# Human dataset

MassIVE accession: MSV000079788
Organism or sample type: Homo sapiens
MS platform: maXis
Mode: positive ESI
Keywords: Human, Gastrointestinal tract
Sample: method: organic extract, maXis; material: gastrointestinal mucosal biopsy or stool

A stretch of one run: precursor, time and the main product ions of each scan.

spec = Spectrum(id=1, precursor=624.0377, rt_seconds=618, mz=[622.0341, 540.0093, 477.9930, 558.0212, 393.9724], RelativeIntensity=[999, 102, 48, 42, 36])

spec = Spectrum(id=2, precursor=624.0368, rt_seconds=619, mz=[622.0345, 540.0102, 477.9931, 475.9965, 393.9730, 558.0203, 331.9556], RelativeIntensity=[999, 110, 45, 41, 38, 38, 30])

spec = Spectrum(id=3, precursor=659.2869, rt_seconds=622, mz=[659.2888, 184.0632, 531.4088, 264.2554, 655.1043, 197.0310, 211.0871, 345.4094, 148.9760, 193.9960, 135.0771, 203.9857, 393.2133, 264.3019, 489.3632, 93.0231, 133.0563, 138.0480, 268.1159, 274.0426, 342.0668, 362.1729, 167.0257, 337.2131, 120.9826, 203.1633, 560.3768, 148.1111, 186.0583, 301.1250, 583.2485, 591.4082, 274.0755, 275.0801, 439.3269, 638.4529], RelativeIntensity=[999, 47, 30, 29, 29, 27, 26, 26, 25, 25, 25, 25, 25, 24, 24, 23, 23, 23, 23, 23, 23, 23, 23, 22, 21, 21, 21, 21, 21, 21, 21, 21, 21, 21, 21, 21])

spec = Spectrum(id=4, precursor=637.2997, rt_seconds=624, mz=[353.1667, 165.0198, 581.2420, 637.2986, 297.1058, 241.0468, 582.2423, 583.2421, 525.1837, 173.0279, 526.1892, 354.1687, 393.0634, 264.2524, 229.0850, 184.0597, 240.0658, 366.4532, 455.3147, 526.1526, 133.0919, 198.0603, 265.2500, 124.0419, 348.8989, 261.0910, 275.0760, 240.0875, 435.2747, 302.0838, 339.2758, 355.1640, 443.3320, 173.0686, 242.0499, 270.2596], RelativeIntensity=[999, 979, 653, 509, 398, 348, 247, 237, 224, 171, 160, 155, 143, 141, 135, 123, 122, 120, 120, 109, 105, 101, 100, 98, 97, 95, 95, 94, 94, 91, 90, 90, 90, 88, 88, 88])

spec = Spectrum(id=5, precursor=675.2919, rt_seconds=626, mz=[675.2906, 184.0666, 367.1896, 657.2690, 643.2640, 655.3090, 245.0886, 366.0321, 185.0716, 453.3468, 339.2142, 503.3913, 248.1383, 437.0950, 377.1977, 186.0829, 308.2405, 177.0863, 549.2982, 311.1251, 124.9964, 396.2603, 488.5927, 620.1729, 328.1473, 437.2862, 264.2963, 335.1587, 339.9028, 405.4894, 507.3460, 513.2822, 195.0885, 427.2932, 620.2345, 340.2987], RelativeIntensity=[999, 153, 61, 55, 45, 34, 31, 31, 30, 29, 27, 27, 26, 26, 25, 25, 25, 25, 24, 23, 23, 23, 23, 23, 23, 23, 22, 22, 22, 22, 22, 22, 22, 22, 22, 21])

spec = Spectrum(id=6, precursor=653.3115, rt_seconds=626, mz=[653.3107, 597.2504, 184.0654, 367.1887, 337.1767, 541.1791, 637.3148, 447.1498, 385.1910, 368.1906, 293.1201, 311.1300, 255.0651, 296.2771, 598.2509, 227.0732, 599.2582, 175.0080, 353.1771, 124.9964, 161.0258, 282.1714, 301.2796, 197.1261, 148.1158, 223.0576, 338.1059, 638.3261, 144.0604, 195.1246, 525.1895, 202.9823, 244.9986, 141.1243, 219.8697, 349.1844], RelativeIntensity=[999, 200, 129, 119, 91, 76, 75, 75, 52, 52, 51, 51, 50, 41, 41, 40, 38, 35, 35, 33, 33, 33, 33, 32, 31, 31, 31, 31, 30, 30, 30, 29, 28, 28, 28, 28])

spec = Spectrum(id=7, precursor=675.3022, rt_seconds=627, mz=[675.3043, 184.0668, 185.0762, 643.2762, 367.1934, 644.2778, 139.8968, 271.9695, 393.9678, 655.3303, 433.2630, 175.2137, 542.4902, 600.3317, 407.1829, 459.8109, 339.1837, 218.1116, 363.2449, 657.3033, 658.3013, 174.9848, 287.1870, 302.0722, 354.1721, 463.3298, 631.5417, 201.1662, 458.3841, 619.2422, 136.0421, 239.2344, 360.3374, 407.2517, 501.3731, 205.1810], RelativeIntensity=[999, 92, 42, 41, 37, 29, 26, 24, 24, 22, 22, 22, 21, 21, 21, 21, 20, 20, 20, 20, 20, 19, 18, 18, 18, 18, 18, 18, 18, 18, 18, 18, 18, 18, 18, 18])

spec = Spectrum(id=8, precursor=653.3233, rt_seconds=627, mz=[653.3226, 597.2607, 311.1290, 367.1966, 227.0794, 353.1806, 337.1859, 329.1478, 300.2844, 598.2682, 293.1187, 255.0772, 184.0675, 385.2045, 599.2742, 225.0590, 447.1600, 368.1985, 386.2079, 159.0860, 187.0256, 350.1938, 447.2430, 338.2069, 241.1351, 263.1132, 274.0814, 446.7176, 185.1221, 241.0965, 363.1654, 170.9615, 231.1412, 598.3365, 281.1268, 567.2297], RelativeIntensity=[999, 147, 108, 102, 57, 56, 54, 51, 46, 45, 44, 39, 38, 36, 34, 34, 31, 31, 30, 28, 28, 26, 26, 25, 24, 24, 23, 23, 23, 23, 23, 22, 22, 22, 22, 22])

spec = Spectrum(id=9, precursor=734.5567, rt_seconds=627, mz=[184.0689, 554.5001, 282.2721, 300.2818, 572.5115, 264.2636, 555.5056, 591.5543, 536.4946, 556.5171, 185.0723, 217.1520, 573.5178, 266.2506, 272.2497, 574.5151, 575.4995, 734.5469, 339.2808, 265.2531, 536.5394, 179.1045, 265.1569, 478.3067, 555.5591, 124.9975, 235.1658, 111.1401, 521.7427, 252.2646, 339.2224, 392.2805, 336.2540, 165.1585, 270.1127, 324.3009], RelativeIntensity=[999, 436, 316, 206, 165, 146, 124, 115, 109, 97, 90, 80, 80, 65, 65, 59, 55, 54, 53, 52, 52, 52, 42, 41, 41, 41, 41, 39, 39, 36, 36, 36, 35, 34, 34, 34])

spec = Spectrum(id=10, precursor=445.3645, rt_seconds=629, mz=[445.3633, 163.0125, 184.0717, 195.9295, 124.9987, 212.0580, 244.8890, 283.0371, 122.0933, 183.0785, 185.0117, 273.1001, 188.0117, 330.3306, 316.2566, 133.0632, 155.0161, 275.1175, 310.9869, 195.0679, 198.9993, 98.9813, 107.0809, 237.0211, 132.9967, 245.9914, 158.9922, 190.9998, 199.0632, 200.9951, 201.1248, 220.0428, 291.8362, 232.9471, 289.0988, 337.1721], RelativeIntensity=[999, 151, 130, 130, 120, 111, 106, 106, 100, 100, 100, 100, 97, 96, 94, 93, 93, 93, 90, 88, 88, 87, 85, 85, 84, 84, 82, 82, 82, 82, 82, 81, 81, 80, 80, 80])

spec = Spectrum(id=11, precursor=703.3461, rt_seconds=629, mz=[184.0721, 703.3461, 393.1798, 439.1383, 394.1826, 440.1386, 645.3026, 185.0753, 313.2694, 646.2924, 217.1577, 701.4837, 647.3193, 605.5881, 610.4374, 497.7925, 131.9512, 407.1991, 340.3016, 127.1153, 414.2195, 598.3087, 389.1841, 143.0701, 453.0713, 535.4765, 613.6880, 273.2184, 391.2849, 393.7779, 538.4244, 177.1615, 640.6527, 125.0021, 338.1918, 561.5404], RelativeIntensity=[999, 701, 632, 540, 198, 159, 121, 99, 93, 75, 70, 67, 61, 49, 48, 45, 45, 45, 43, 43, 43, 43, 42, 41, 41, 41, 41, 40, 40, 40, 40, 39, 39, 38, 38, 38])

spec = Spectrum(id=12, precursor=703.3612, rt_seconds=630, mz=[184.0757, 393.1871, 439.1473, 703.3591, 440.1499, 394.1892, 339.2880, 217.1592, 185.0783, 701.4845, 645.3174, 565.5716, 441.1549, 267.2628, 395.1903, 292.9017, 175.0201, 125.0022, 646.3206, 415.9704, 605.5526, 265.2519, 294.8134, 308.2990, 655.3889, 95.0869, 532.9957, 318.1456, 338.3032, 155.8177, 642.4009, 264.2798, 411.1951, 115.9543, 163.0103, 169.9970], RelativeIntensity=[999, 991, 862, 785, 170, 130, 120, 116, 99, 89, 83, 82, 80, 73, 73, 70, 67, 65, 65, 63, 62, 62, 62, 61, 61, 60, 60, 59, 58, 57, 57, 56, 55, 54, 54, 54])

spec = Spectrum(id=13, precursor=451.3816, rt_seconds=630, mz=[451.3823, 197.9274, 89.0187, 406.7010, 408.9450, 262.0919, 113.0023, 404.3193, 154.0264, 276.8296, 355.1844, 346.2022, 381.1818, 196.0721, 352.0520, 342.3112, 212.8904, 124.9965, 139.0099, 189.0030, 143.0036, 193.1217, 359.2624, 144.9356, 323.2646, 375.2324, 184.2104, 243.9983, 395.2733, 172.9200, 390.1602, 165.0036, 173.0559, 407.1982, 289.1005, 286.0936], RelativeIntensity=[999, 952, 941, 941, 894, 790, 778, 767, 755, 755, 743, 720, 720, 708, 708, 697, 685, 662, 662, 662, 651, 651, 651, 639, 639, 639, 627, 627, 627, 616, 616, 604, 604, 604, 592, 581])

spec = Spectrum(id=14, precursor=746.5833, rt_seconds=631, mz=[184.0755, 605.5576, 185.0788, 606.5632, 603.5428, 339.2926, 265.2570, 607.5704, 107.0869, 121.1012, 152.1572, 464.3123, 664.0455, 113.0847, 247.2429, 95.0866, 122.1065, 608.5668, 436.4124, 604.5428, 305.2630, 378.1723, 411.6951, 107.0725, 577.5154, 622.0245, 181.1984, 391.2253], RelativeIntensity=[999, 506, 174, 114, 69, 67, 61, 56, 48, 43, 42, 41, 41, 39, 39, 38, 37, 37, 34, 34, 34, 34, 34, 33, 32, 32, 30, 30])

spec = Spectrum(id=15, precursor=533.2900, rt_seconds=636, mz=[533.2904, 477.2596, 531.4177, 531.3943, 283.2272, 353.0412, 391.8853, 133.0637, 293.0184, 155.0050, 225.1227, 312.1545, 478.3252, 309.1192, 502.3195, 156.9737, 360.9884, 462.2886, 397.3701, 165.0890, 266.9556, 134.0998, 258.9267, 284.3222, 335.0138, 422.1943, 408.8839, 277.9001, 294.1082, 370.9665, 475.3975, 141.0849, 181.0456, 231.2027, 297.0404, 423.3837], RelativeIntensity=[999, 135, 135, 114, 111, 111, 106, 103, 103, 101, 98, 98, 98, 95, 95, 93, 93, 93, 92, 90, 89, 87, 87, 87, 85, 85, 84, 82, 82, 82, 82, 81, 81, 81, 81, 81])

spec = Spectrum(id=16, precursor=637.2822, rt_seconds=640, mz=[637.2819, 449.1316, 581.2191, 450.1340, 147.1098, 184.0655, 231.0719, 582.2230, 271.1962, 239.0350, 525.1547, 393.0712, 369.1688, 283.1038, 351.1575, 339.1598, 269.1250, 133.0977, 215.1348, 253.1818, 313.1030, 272.2016, 227.0374, 138.0459, 287.1314, 189.1557, 451.1407, 142.1039, 300.2767, 397.1047, 635.4977, 516.4092, 578.7595, 295.0611, 611.3160, 96.0440], RelativeIntensity=[999, 334, 140, 72, 65, 43, 40, 35, 32, 30, 28, 27, 27, 26, 25, 21, 20, 19, 19, 19, 18, 18, 17, 17, 16, 16, 16, 15, 15, 15, 14, 14, 14, 13, 13, 12])

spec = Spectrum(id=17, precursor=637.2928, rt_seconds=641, mz=[637.2932, 449.1385, 581.2322, 184.0681, 450.1426, 582.2477, 147.1120, 369.1753, 300.2811, 189.1618, 239.0418, 208.0302, 271.1994, 328.2371, 282.2791, 186.0624, 181.0254, 265.2674, 175.0170, 525.1631, 221.2027, 258.1019, 213.0646, 352.1747, 138.0514, 283.1030, 449.2350, 108.0565, 566.5217, 167.0369, 252.2561, 528.6960, 118.9708, 125.0035, 341.9359, 564.3899], RelativeIntensity=[999, 406, 217, 146, 118, 90, 82, 62, 56, 55, 52, 45, 45, 42, 41, 41, 40, 40, 39, 39, 38, 38, 37, 37, 36, 36, 36, 35, 35, 35, 35, 35, 34, 34, 34, 34])

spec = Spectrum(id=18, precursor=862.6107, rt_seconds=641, mz=[264.2637, 520.4990, 282.2735, 184.0690, 265.2672, 521.5030, 844.6010, 502.4914, 490.4880, 252.2623, 605.5432, 283.2752, 256.2588, 504.4995, 283.0120, 845.5977, 603.5206], RelativeIntensity=[999, 355, 144, 110, 108, 102, 84, 70, 69, 65, 54, 35, 33, 32, 32, 30, 30])

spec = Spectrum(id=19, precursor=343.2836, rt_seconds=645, mz=[184.0716, 264.2661, 124.9975, 265.2693, 98.9846, 104.1051, 185.0721, 148.1857, 96.0838, 256.2587, 142.1649, 106.9302, 155.0855, 240.2255, 257.2695, 135.1214, 172.1276, 285.0927, 137.1358, 166.0605, 107.0865, 144.1389, 244.7913, 126.9973, 195.1141, 179.8003, 97.0855, 251.1234], RelativeIntensity=[999, 709, 298, 215, 79, 74, 60, 51, 50, 45, 44, 42, 42, 38, 38, 37, 37, 37, 36, 36, 35, 34, 34, 33, 33, 32, 31, 30])

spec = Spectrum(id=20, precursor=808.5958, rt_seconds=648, mz=[184.0757, 146.9835, 749.5194, 625.5269, 808.5957, 627.5398, 603.5425, 208.0000, 604.5491, 626.5940, 750.5941, 626.5291, 751.5336, 750.5229, 620.5783, 628.5574, 605.5567, 752.5391, 264.2732, 185.0788, 751.5862, 521.2722, 523.2720, 627.5959, 625.6255, 286.0035, 284.0038, 455.3342, 629.7341, 606.6689, 269.0001, 624.5073, 266.9957, 752.6033, 723.4400, 166.0603], RelativeIntensity=[999, 516, 245, 233, 190, 138, 112, 92, 87, 85, 82, 73, 72, 70, 65, 60, 56, 54, 53, 52, 52, 50, 43, 39, 38, 38, 38, 38, 36, 36, 34, 34, 34, 32, 32, 32])

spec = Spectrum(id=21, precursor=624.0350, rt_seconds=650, mz=[622.0303, 540.0067, 477.9897, 558.0164, 475.9943], RelativeIntensity=[999, 119, 54, 39, 36])

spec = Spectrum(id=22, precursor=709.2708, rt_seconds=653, mz=[184.0719, 185.0748, 186.0764, 709.2734, 124.9998, 187.0801], RelativeIntensity=[999, 461, 176, 168, 41, 36])

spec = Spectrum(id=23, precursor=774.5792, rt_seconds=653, mz=[184.0712, 633.5741, 185.0748, 339.2849, 274.0862, 361.2683, 204.0848, 264.2648, 634.5826, 549.5317, 265.2481, 362.2756, 631.5486, 340.2908, 605.5438, 593.4506, 123.1156, 521.2638], RelativeIntensity=[999, 226, 131, 84, 80, 77, 66, 60, 54, 50, 46, 38, 37, 35, 33, 32, 30, 30])

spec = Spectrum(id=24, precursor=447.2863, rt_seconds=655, mz=[447.2862, 184.0705, 390.2139, 102.0866, 196.9911, 180.9894, 441.1935, 95.0850, 166.9753, 241.1151, 140.9265, 158.9697, 185.0770, 274.8671, 364.9930, 399.1848, 362.7596, 153.0189, 210.0424, 265.9666, 163.0152, 245.0696, 234.8016, 217.0222, 321.3072, 391.2218, 110.9118, 183.0194, 223.0638, 180.0973, 192.9168, 433.1762, 444.3221, 174.9330, 288.9503, 318.1367], RelativeIntensity=[999, 265, 155, 135, 132, 120, 116, 113, 113, 111, 110, 110, 110, 110, 108, 108, 106, 103, 103, 103, 101, 101, 100, 96, 96, 95, 93, 93, 93, 91, 91, 91, 91, 89, 89, 89])

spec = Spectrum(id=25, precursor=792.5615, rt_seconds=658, mz=[184.0724, 605.5469, 606.5491, 185.0761, 607.5569, 339.2886, 186.0772, 265.2523, 352.2816, 267.2682, 341.3041, 247.2399, 111.1144, 353.2828, 789.6126, 135.1151, 608.5574], RelativeIntensity=[999, 669, 358, 130, 102, 67, 65, 54, 50, 46, 41, 34, 33, 33, 31, 31, 31])

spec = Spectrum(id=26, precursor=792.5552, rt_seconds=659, mz=[184.0705, 605.5420, 606.5455, 607.5492, 352.2790, 185.0738, 265.2457, 109.0998, 267.2653, 341.2988, 342.3040, 339.2874, 186.0718, 608.5477], RelativeIntensity=[999, 707, 354, 116, 89, 82, 74, 53, 45, 42, 40, 39, 33, 30])

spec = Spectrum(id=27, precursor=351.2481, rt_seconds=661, mz=[184.0722, 264.2671, 124.9995, 265.2731, 185.0768, 230.1398, 250.2529, 98.9842, 126.0044, 265.3055, 256.2649, 179.0956, 175.0302, 135.1141, 84.8729, 122.1109, 125.0343, 291.1845, 95.0836, 186.0768, 208.2055, 229.0378, 94.0661, 102.0908, 117.1390, 139.0777, 96.0858, 104.1045, 105.0684, 123.0771, 173.1732, 170.1833, 172.9875, 236.2388, 125.0187, 180.1705], RelativeIntensity=[999, 894, 225, 209, 175, 80, 71, 68, 57, 54, 54, 51, 49, 48, 44, 44, 44, 44, 43, 42, 42, 42, 40, 39, 39, 39, 37, 36, 36, 36, 36, 35, 35, 35, 34, 32])

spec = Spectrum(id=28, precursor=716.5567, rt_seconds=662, mz=[264.2657, 518.4857, 184.0707, 252.2653, 265.2691, 536.4963, 282.2748, 519.4895, 698.5500, 506.4890, 537.5002, 272.2547, 520.4998, 253.2686, 507.4909, 699.5516, 283.2789], RelativeIntensity=[999, 323, 291, 205, 187, 162, 121, 118, 97, 82, 69, 55, 51, 46, 39, 36, 35])

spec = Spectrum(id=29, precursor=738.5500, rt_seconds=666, mz=[738.5499, 184.0731, 185.0770, 414.2125, 355.1977, 484.3323, 196.1808, 253.1458, 223.8610, 187.0288, 553.5310, 172.1188, 636.3409, 715.5323, 228.0742, 278.1272, 601.5930, 651.5084, 736.5154, 147.1195, 366.0888, 704.5258, 335.2492, 736.5821, 125.0015, 190.0075, 365.2716, 418.2210, 647.0208, 735.5842, 186.0742, 594.3989, 283.1655, 680.4230, 135.1194, 212.2008], RelativeIntensity=[999, 393, 49, 30, 25, 25, 24, 24, 23, 23, 22, 21, 21, 20, 20, 20, 20, 20, 20, 20, 20, 20, 19, 19, 19, 19, 19, 19, 19, 19, 19, 19, 19, 19, 18, 18])

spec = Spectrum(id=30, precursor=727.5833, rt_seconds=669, mz=[184.0768, 668.5095, 544.5167, 727.5851, 669.5110, 146.9845, 339.2951, 542.4981, 545.5236, 185.0789, 670.5155, 337.2801, 666.4915, 98.9821, 104.1070, 725.5629], RelativeIntensity=[999, 234, 193, 155, 125, 101, 100, 69, 69, 55, 45, 38, 35, 33, 33, 31])
